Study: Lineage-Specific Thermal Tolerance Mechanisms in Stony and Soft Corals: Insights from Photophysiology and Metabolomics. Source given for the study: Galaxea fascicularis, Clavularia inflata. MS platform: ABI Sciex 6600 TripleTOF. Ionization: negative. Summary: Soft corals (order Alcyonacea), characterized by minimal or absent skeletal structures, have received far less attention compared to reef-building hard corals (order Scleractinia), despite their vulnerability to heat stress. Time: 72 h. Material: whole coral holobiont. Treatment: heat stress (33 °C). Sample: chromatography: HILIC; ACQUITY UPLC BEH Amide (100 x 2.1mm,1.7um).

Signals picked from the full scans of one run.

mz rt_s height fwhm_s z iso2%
159.068 92 7.7e5 38 - -
927.512 92 7.6e5 27 - -
762.508 92 6.5e5 24 - -
308.195 92 6.2e5 9 - -
283.155 92 6.1e5 6 - -
98.036 92 5.7e5 26 - -
263.165 92 5.4e5 5 - -
118.005 93 6.5e6 63 - -
159.043 93 8.3e5 42 - -
878.602 93 7.3e5 5 - -
132.020 93 6.6e5 19 - -
183.067 93 6.2e5 20 - -
139.015 93 6.0e5 11 - -
870.605 93 5.8e5 7 - -
896.613 93 5.8e5 3 - -
848.567 93 5.3e5 5 - -
951.572 93 2.3e6 17 1 -
183.103 93 1.6e6 13 - -
861.583 93 9.9e5 31 - -
187.113 93 7.8e5 5 - -
838.525 93 7.7e5 5 - -
289.166 93 6.3e5 4 - -
112.986 93 5.5e5 19 - -
708.507 94 1.1e6 9 - -
930.531 94 5.8e5 14 - -
778.575 94 5.8e5 4 - -
504.363 94 5.4e5 4 - -
322.923 94 5.9e5 17 - -
257.078 94 5.9e5 4 - -
221.032 94 5.2e5 6 - -
824.563 95 8.4e5 30 - -
474.299 95 6.4e5 11 - -
114.936 95 5.9e5 15 - -
173.047 95 5.9e5 7 - -
280.237 95 5.5e5 4 - -
73.030 95 5.1e5 14 - -
359.223 96 3.1e6 8 1 -
809.583 96 2.0e6 36 - -
546.256 96 8.2e5 9 - -
353.234 96 5.6e5 6 - -
935.577 96 4.5e6 20 1 -
86.001 96 9.5e5 4 - -
195.067 96 5.5e5 8 - -
88.015 96 5.4e5 28 - -
379.286 96 5.2e5 3 - -
210.027 96 5.2e5 10 - -
858.610 97 3.3e6 32 1 19
784.575 97 2.0e6 30 - -
488.315 97 1.1e6 10 - -
570.302 97 1.0e6 10 - -
608.308 97 9.5e5 9 - -
795.572 97 7.6e5 16 - -
152.986 97 6.6e5 11 - -
266.034 98 1.8e6 22 - -
547.271 98 1.2e6 9 - -
534.329 98 1.1e6 13 - -
228.074 98 9.3e5 7 - -
602.464 98 7.5e5 8 - -
115.015 98 5.6e5 4 - -
460.284 98 6.6e6 12 1 -
841.591 98 2.3e6 26 - -
823.557 98 1.7e6 30 - -
555.303 98 9.4e5 9 - -
937.582 98 8.1e5 21 - -
610.324 98 7.1e5 7 - -
206.004 98 5.7e5 13 - -
549.266 98 5.1e5 4 - -
571.313 99 2.1e6 9 1 -
903.551 99 1.8e6 20 1 -
586.433 99 1.4e6 6 - -
671.448 99 1.1e6 5 - -
254.097 99 1.0e6 9 - -
537.489 99 6.7e5 31 - -
754.575 99 6.2e5 11 - -
673.465 99 6.1e5 8 - -
643.418 100 1.8e6 7 1 -
251.202 100 7.8e5 11 - -
574.287 100 7.3e5 9 - -
177.990 100 6.5e5 19 - -
375.218 100 5.4e5 15 - -
635.413 100 3.4e6 9 1 -
554.298 100 3.4e6 9 - -
215.165 100 8.7e5 12 - -
164.010 100 8.3e5 37 - -
133.041 100 5.8e5 8 - -
446.267 100 5.6e5 7 - -
241.160 101 5.5e5 6 - -
156.031 101 5.2e5 19 - -
341.085 102 2.0e6 20 - -
840.571 102 1.8e6 37 - -
462.300 102 1.7e6 12 - -
594.378 102 1.0e6 7 - -
98.976 102 6.8e5 23 - -
231.016 102 5.3e5 11 - -
451.283 102 1.5e6 15 - -
676.429 102 1.2e6 5 - -
94.013 102 6.7e5 15 - -
103.030 102 6.1e5 25 - -
558.402 103 1.0e7 7 1 -
135.031 103 7.4e6 80 - -
